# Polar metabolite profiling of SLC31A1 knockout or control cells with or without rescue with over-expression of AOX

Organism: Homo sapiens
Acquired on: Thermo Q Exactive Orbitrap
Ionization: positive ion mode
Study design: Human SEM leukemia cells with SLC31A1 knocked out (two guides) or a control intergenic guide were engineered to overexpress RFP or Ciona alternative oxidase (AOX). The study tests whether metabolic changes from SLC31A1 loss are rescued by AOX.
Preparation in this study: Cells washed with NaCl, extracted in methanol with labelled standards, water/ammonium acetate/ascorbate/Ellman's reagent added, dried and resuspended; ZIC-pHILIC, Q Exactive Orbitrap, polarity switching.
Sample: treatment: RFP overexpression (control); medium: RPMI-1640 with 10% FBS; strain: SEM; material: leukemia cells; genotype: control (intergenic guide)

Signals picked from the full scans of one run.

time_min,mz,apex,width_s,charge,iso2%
0.78,125.071,2.1e5,19,-,-
0.94,182.190,9.3e4,73,-,-
1.49,885.541,1.9e5,12,1,-
1.49,884.538,1.9e5,9,-,-
1.49,385.273,1.7e5,8,-,-
1.49,909.542,1.5e5,8,1,26
1.49,339.288,1.4e5,12,-,-
1.49,862.550,6.3e4,6,-,-
1.49,387.289,5.3e4,6,-,-
1.51,814.555,3.6e5,11,1,-
1.51,918.367,3.3e5,7,1,-
1.51,577.517,2.0e5,9,1,-
1.51,816.569,1.5e5,6,-,-
1.51,930.603,1.5e5,12,-,-
1.51,603.534,1.3e5,18,1,-
1.51,943.412,1.2e5,6,1,-
1.51,100.509,1.2e5,10,-,-
1.51,810.522,8.7e4,12,-,-
1.51,835.529,4.4e4,6,-,-
1.54,654.329,4.1e5,10,1,-
1.54,880.583,3.9e5,10,1,-
1.54,885.361,3.5e5,9,1,-
1.54,882.597,2.9e5,10,1,-
1.54,605.549,2.0e5,9,1,-
1.54,625.515,1.9e5,7,1,-
1.54,886.396,1.7e5,6,1,-
1.54,876.553,1.6e5,10,-,-
1.54,628.191,1.5e5,10,-,-
1.54,901.339,1.5e5,12,1,-
1.54,869.366,1.4e5,7,1,-
1.54,676.295,1.2e5,9,-,-
1.54,695.353,1.1e5,13,-,-
1.54,87.839,1.1e5,6,-,-
1.54,932.619,1.1e5,7,-,-
1.54,702.207,1.1e5,6,-,-
1.54,637.301,1.1e5,12,-,-
1.54,878.565,1.0e5,13,-,-
1.54,865.572,8.8e4,6,-,-
1.54,863.557,7.6e4,13,-,-
1.56,748.517,3.9e5,13,1,-
1.56,776.548,3.8e5,16,1,-
1.56,674.280,3.1e5,10,1,-
1.56,684.196,3.0e5,13,-,-
1.56,190.050,2.6e5,16,-,-
1.56,685.197,2.3e5,10,1,41
1.56,610.179,1.8e5,12,1,-
1.56,433.329,1.8e5,19,-,-
1.56,84.506,1.6e5,15,-,-
1.56,520.508,1.6e5,9,-,-
1.56,691.307,1.3e5,15,-,-
1.56,774.534,1.3e5,16,1,-
1.56,672.269,1.2e5,10,-,-
1.56,371.100,1.2e5,13,-,-
1.56,446.992,1.1e5,9,-,-
1.56,463.130,1.1e5,10,-,-
1.56,223.063,1.1e5,10,-,-
1.56,870.988,9.2e4,6,-,-
1.56,658.288,9.2e4,9,-,-
1.56,297.082,8.5e4,10,-,-
1.58,778.566,4.2e5,28,1,-
1.58,663.451,3.7e5,16,1,-
1.58,804.547,3.3e5,15,1,-
1.58,884.607,2.6e5,9,-,-
1.58,89.953,2.6e5,9,-,-
1.58,716.517,2.3e5,21,1,-
1.58,820.579,2.2e5,13,-,-
1.58,758.214,2.1e5,12,1,45
1.58,457.303,2.0e5,18,-,-
1.58,764.515,2.0e5,15,1,-
1.58,466.174,1.9e5,12,-,-
1.58,721.502,1.8e5,12,-,-
1.58,722.505,1.8e5,15,-,-
1.58,85.394,1.7e5,9,-,-
1.58,554.173,1.6e5,10,1,-
1.58,92.732,1.6e5,15,-,-
1.58,92.508,1.5e5,13,-,-
1.58,846.591,1.5e5,10,-,-
1.58,89.617,1.4e5,7,-,-
1.58,728.553,1.1e5,24,-,-
1.58,354.336,1.1e5,18,-,-
1.58,778.530,1.0e5,13,-,-
1.58,86.950,9.8e4,19,-,-
1.58,80.502,8.9e4,10,-,-
1.58,864.567,8.8e4,21,-,-
1.58,83.617,8.6e4,33,-,-
1.58,389.111,8.4e4,9,-,-
1.58,92.620,7.8e4,9,-,-
1.58,173.132,7.5e4,15,-,-
1.58,191.143,6.5e4,7,-,-
1.61,105.033,3.5e5,6,-,-
1.61,818.600,3.4e5,19,1,-
1.61,90.177,2.6e5,18,-,-
1.61,702.535,1.8e5,13,-,-
1.61,392.253,1.5e5,10,-,-
1.61,480.156,1.5e5,12,-,-
1.61,84.731,1.5e5,9,-,-
1.61,338.341,1.4e5,13,-,-
1.61,865.641,1.3e5,28,-,-
1.61,87.287,1.3e5,13,-,-
1.61,690.501,1.3e5,21,-,-
1.61,336.325,1.3e5,22,-,-
1.61,477.379,1.3e5,22,-,-
1.61,401.205,1.3e5,18,-,-
1.61,85.398,1.3e5,9,-,-
1.61,92.956,1.2e5,18,-,-
1.61,89.840,1.2e5,18,-,-
1.61,84.283,1.2e5,19,-,-
1.61,417.335,1.0e5,10,-,-
1.61,88.512,1.0e5,7,-,-
1.61,85.842,8.6e4,16,-,-
1.61,92.844,7.7e4,10,-,-
1.61,85.170,7.5e4,15,-,-
1.61,83.393,5.9e4,6,-,-
1.63,720.547,3.7e5,24,1,-
1.63,754.529,3.5e5,15,1,-
1.63,275.112,3.0e5,10,-,-
1.63,742.533,2.8e5,21,1,-
1.63,87.175,2.6e5,15,-,-
1.63,84.396,2.6e5,7,-,-
1.63,822.594,2.6e5,19,1,-
1.63,776.575,2.3e5,12,-,-
1.63,279.158,1.9e5,16,-,-
1.63,87.063,1.9e5,9,-,-
1.63,327.007,1.8e5,28,-,-
1.63,743.574,1.5e5,9,-,-
1.63,421.317,1.4e5,18,-,-
1.63,159.065,1.3e5,21,-,-
1.63,764.551,1.3e5,15,-,-
1.63,88.288,1.3e5,12,-,-
1.63,90.290,1.2e5,27,-,-
1.63,502.040,1.1e5,22,-,-
1.63,398.340,1.0e5,25,-,-
1.63,890.655,8.7e4,24,-,-
1.63,79.952,7.6e4,9,-,-
1.63,85.505,7.6e4,16,-,-
1.63,848.604,7.3e4,7,-,-
1.63,81.617,7.3e4,13,-,-
1.63,82.727,7.1e4,16,-,-
1.63,88.624,6.8e4,13,-,-
1.63,824.575,6.6e4,16,-,-
1.66,798.592,4.0e5,19,1,-
1.66,81.505,3.8e5,18,-,-
1.66,690.536,3.5e5,16,1,-
1.66,87.623,3.4e5,7,-,-
1.66,822.631,3.3e5,28,1,-
1.66,780.582,2.8e5,49,1,-
1.66,861.611,2.7e5,15,-,-
1.66,329.004,2.7e5,15,-,-
1.66,824.610,2.6e5,19,1,-
1.66,368.263,2.5e5,7,-,-
1.66,678.500,2.2e5,16,1,-
1.66,380.329,2.0e5,13,-,-
1.66,277.200,1.8e5,15,-,-
1.66,81.392,1.8e5,19,-,-
1.66,78.503,1.8e5,13,-,-
1.66,729.587,1.8e5,15,-,-
1.66,184.069,1.8e5,24,-,-
1.66,352.320,1.6e5,13,-,-
1.66,308.279,1.6e5,13,-,-
1.66,387.192,1.5e5,18,-,-
1.66,294.227,1.5e5,15,-,-
1.66,825.651,1.4e5,19,-,-
1.66,277.237,1.3e5,18,-,-
1.66,79.840,1.3e5,13,-,-
1.66,885.611,1.3e5,12,1,-
1.66,810.674,1.3e5,36,-,-
1.66,291.253,1.3e5,19,-,-
1.66,738.539,1.3e5,24,-,-
1.66,313.143,1.3e5,34,-,-
1.66,664.525,1.2e5,16,-,-
1.66,78.285,1.2e5,13,-,-
1.66,354.248,1.2e5,10,-,-
1.66,373.174,1.2e5,27,-,-
1.66,77.038,1.1e5,18,-,-
1.66,82.951,1.1e5,27,-,-
1.66,470.067,1.1e5,22,-,-
1.66,556.300,1.0e5,10,-,-
1.66,81.170,9.6e4,15,-,-
1.66,322.294,9.6e4,27,-,-
1.66,294.263,9.2e4,19,-,-
1.66,678.463,9.0e4,12,-,-
1.66,305.268,9.0e4,25,-,-
1.66,399.324,8.9e4,13,-,-
1.66,255.123,8.4e4,18,-,-
1.66,888.639,7.8e4,10,-,-
1.66,800.644,7.1e4,52,-,-
1.66,818.566,6.9e4,12,-,-
1.66,78.615,6.8e4,15,-,-
1.66,92.507,5.9e4,13,-,-
1.68,791.618,2.2e5,46,-,-
1.68,279.180,1.6e5,12,-,-
1.68,463.364,1.5e5,19,-,-
1.68,650.435,1.3e5,12,-,-
1.68,209.117,1.2e5,13,-,-
1.68,727.540,1.0e5,31,-,-
1.68,237.112,1.0e5,19,-,-
1.68,692.517,9.5e4,24,-,-
1.68,608.390,8.3e4,18,-,-
1.68,728.517,8.0e4,16,-,-
1.68,90.176,7.8e4,15,-,-
1.71,264.159,2.3e5,24,-,-
1.71,760.648,2.3e5,19,-,-
1.71,760.634,2.2e5,15,-,-
1.71,293.196,2.2e5,13,-,-
1.71,239.128,2.1e5,22,-,-
1.71,864.637,2.0e5,21,-,-
1.71,384.294,1.7e5,13,-,-
1.71,84.618,1.7e5,24,-,-
1.71,87.509,1.3e5,24,-,-
1.71,550.352,1.3e5,7,-,-
1.71,310.222,1.2e5,13,-,-
1.71,87.063,1.1e5,13,-,-
1.71,572.332,9.7e4,16,-,-
1.71,740.553,9.3e4,24,-,-
1.71,78.173,8.8e4,21,-,-
1.71,90.401,5.9e4,10,-,-
1.73,78.174,3.6e5,21,-,-
1.73,358.367,2.2e5,27,-,-
1.73,742.570,2.1e5,18,-,-
1.73,209.154,1.7e5,46,-,-
1.73,125.000,1.6e5,18,-,-
1.73,733.582,1.3e5,15,-,-
1.73,81.618,1.3e5,25,-,-
1.73,866.653,1.2e5,18,-,-
1.73,826.625,9.8e4,25,-,-
1.73,676.447,9.6e4,13,-,-
1.73,235.154,9.0e4,22,-,-
1.73,81.504,7.7e4,22,-,-
1.73,90.514,5.3e4,16,-,-
1.76,87.397,2.5e5,27,-,-
1.76,689.552,2.0e5,19,-,-
1.76,782.595,1.8e5,22,-,-
1.76,192.138,1.8e5,25,-,-
1.76,811.662,1.7e5,48,-,-
1.76,482.323,1.4e5,15,-,-
1.76,78.285,1.4e5,18,-,-
1.76,508.376,1.2e5,12,-,-
1.76,195.138,7.6e4,40,-,-
1.76,137.096,5.9e4,30,-,-
1.78,175.148,8.3e4,61,-,-
1.78,155.107,7.2e4,49,-,-
1.78,466.328,7.1e4,9,-,-
1.78,517.330,6.8e4,18,-,-
1.81,522.355,3.7e5,13,1,-
1.81,87.623,3.5e5,9,-,-
1.81,295.210,1.8e5,28,-,-
1.81,87.734,1.8e5,24,-,-
1.81,706.580,1.7e5,22,-,-
1.81,326.253,1.4e5,22,-,-
1.81,818.635,1.3e5,16,-,-
1.81,510.391,1.2e5,10,-,-
1.81,330.336,1.2e5,10,-,-
1.81,717.586,1.0e5,24,-,-
1.81,177.074,1.0e5,24,-,-
1.81,79.841,9.6e4,13,-,-
1.81,722.592,9.2e4,31,-,-
1.81,296.206,8.3e4,12,-,-
1.81,424.026,8.0e4,18,-,-
1.81,234.149,7.2e4,12,-,-
1.81,233.175,6.9e4,10,-,-
1.81,87.287,6.3e4,12,-,-
1.81,154.044,5.3e4,12,-,-
1.81,242.175,5.0e4,36,-,-
1.83,731.601,2.0e5,28,-,-
1.83,337.102,1.1e5,33,-,-
1.83,167.107,7.5e4,60,-,-
1.83,188.092,7.3e4,9,-,-
1.83,605.549,7.3e4,28,-,-
1.83,269.138,7.1e4,19,-,-
1.86,520.332,1.1e5,19,-,-
1.86,306.125,9.4e4,27,-,-
1.86,371.314,6.2e4,9,-,-
1.86,136.112,5.4e4,110,-,-
1.88,730.569,1.9e5,55,-,-
1.88,123.080,1.4e5,48,-,-
1.88,312.237,5.9e4,21,-,-
1.88,79.029,5.7e4,33,-,-
1.88,179.107,5.2e4,15,-,-
1.88,297.134,5.1e4,39,-,-
1.91,336.109,3.8e5,22,-,-
1.91,87.623,3.4e5,10,-,-
1.91,817.644,1.3e5,46,-,-
1.91,776.602,1.2e5,30,-,-
1.91,802.623,1.0e5,48,-,-
1.91,91.054,9.9e4,44,-,-
1.91,162.038,9.4e4,24,-,-
1.91,785.645,7.7e4,27,-,-
1.91,310.110,7.6e4,46,-,-
1.91,217.107,7.6e4,78,-,-
1.91,254.211,7.4e4,21,-,-
1.91,892.672,5.8e4,36,-,-
1.91,307.111,5.3e4,13,-,-
1.91,269.211,5.0e4,12,-,-
1.93,842.653,1.6e5,52,-,-
1.93,501.115,1.4e5,21,-,-
1.93,161.046,1.1e5,33,-,-
1.93,101.060,1.1e5,51,-,-
1.93,487.099,9.7e4,27,-,-
1.95,378.986,1.6e5,13,-,-
1.95,200.165,8.6e4,74,-,-
1.95,270.103,7.3e4,27,-,-
1.95,281.139,6.4e4,25,-,-
1.95,191.143,5.6e4,13,-,-
1.95,227.164,5.3e4,20,-,-
1.95,258.206,5.2e4,12,-,-
1.95,225.148,4.2e4,13,-,-
1.98,816.638,2.4e5,58,-,-
1.98,432.279,1.6e5,24,-,-
1.98,356.013,1.4e5,15,-,-
1.98,207.159,1.3e5,24,-,-
1.98,211.169,1.2e5,55,-,-
2.01,352.131,2.0e5,19,-,-
2.01,388.253,1.9e5,23,-,-
2.01,393.158,1.7e5,42,-,-
2.01,473.082,1.6e5,13,-,-
2.01,476.305,1.6e5,18,-,-
2.01,193.159,1.3e5,42,-,-
2.01,648.625,1.1e5,30,1,-
2.01,380.166,9.6e4,39,-,-
2.01,223.180,7.9e4,21,-,-
2.01,286.248,6.2e4,31,-,-
2.01,266.173,5.4e4,9,-,-
2.01,75.055,4.6e4,15,-,-
2.03,775.633,3.0e5,54,-,-
2.03,357.087,2.0e5,24,-,-
2.03,250.063,1.5e5,18,-,-
2.03,972.726,9.1e4,36,1,-
2.03,373.232,7.9e4,28,-,-
2.03,843.656,7.5e4,48,-,-
2.03,241.170,7.1e4,26,-,-
2.03,373.060,7.0e4,38,-,-
2.03,114.037,6.9e4,22,-,-
2.03,220.133,5.6e4,11,-,-
2.06,163.133,1.5e5,36,-,-
2.06,285.094,9.4e4,51,-,-
2.06,380.036,9.0e4,26,-,-
2.06,258.170,5.9e4,35,-,-
2.06,328.109,4.5e4,12,-,-
2.08,309.126,2.2e5,20,1,-
2.08,216.196,1.3e5,27,-,-
2.08,329.243,9.3e4,24,-,-
2.08,208.170,8.3e4,34,-,-
2.08,183.102,5.6e4,38,-,-
2.08,868.669,4.9e4,24,-,-
2.11,198.185,2.2e5,21,-,-
2.11,237.170,2.0e5,28,-,-
2.11,302.243,1.2e5,20,-,-
2.11,180.175,1.1e5,18,-,-
2.11,468.973,8.4e4,18,-,-
2.11,252.098,7.5e4,15,-,-
2.11,517.120,7.1e4,9,-,-
2.11,181.159,6.9e4,18,-,-
2.11,247.088,5.8e4,56,-,-
2.11,432.309,4.5e4,12,-,-
2.13,236.047,1.2e5,20,-,-
2.13,270.170,9.5e4,22,-,-
2.13,163.148,7.7e4,24,-,-
2.13,193.002,3.8e4,17,-,-
2.16,516.008,1.2e5,9,-,-
2.16,343.294,9.9e4,27,-,-
2.18,193.143,2.6e5,17,-,-
2.18,344.226,2.3e5,20,-,-
2.18,180.102,1.1e5,39,-,-
2.18,223.154,8.0e4,15,-,-
2.18,193.061,7.8e4,30,-,-
2.18,450.320,7.7e4,18,-,-
2.18,210.170,7.0e4,9,-,-
2.18,164.074,4.7e4,8,-,-
2.21,212.165,3.6e5,14,1,-
2.21,230.175,1.6e5,15,-,-
2.21,206.092,1.2e5,15,-,-
2.21,232.108,9.3e4,70,-,-
2.21,451.062,8.1e4,12,-,-
2.21,251.175,6.8e4,15,-,-
2.21,158.118,6.5e4,38,-,-
2.21,260.134,6.1e4,6,-,-
2.21,158.081,4.7e4,12,-,-
2.21,95.060,4.7e4,20,-,-
2.21,804.546,4.5e4,11,-,-
2.23,283.175,1.9e5,14,-,-
2.23,427.094,1.7e5,12,-,-
2.23,307.187,1.6e5,11,-,-
2.23,227.212,9.0e4,60,-,-
2.23,165.102,6.8e4,27,-,-
2.23,268.960,6.6e4,9,-,-
2.23,153.091,5.6e4,79,-,-
2.26,300.201,3.7e5,11,-,-
2.26,224.029,1.3e5,9,-,-
2.26,405.139,1.2e5,39,-,-
2.26,166.050,1.1e5,9,-,-
2.26,231.124,1.1e5,30,-,-
2.26,161.165,6.9e4,70,-,-
2.26,193.134,6.4e4,69,-,-
2.26,156.081,5.4e4,24,-,-
2.26,313.175,5.1e4,41,-,-
2.26,176.082,4.6e4,36,-,-
2.28,87.623,2.6e5,21,-,-
2.28,216.123,2.5e5,35,-,-
2.28,227.103,1.6e5,11,-,-
2.28,196.097,1.5e5,11,-,-
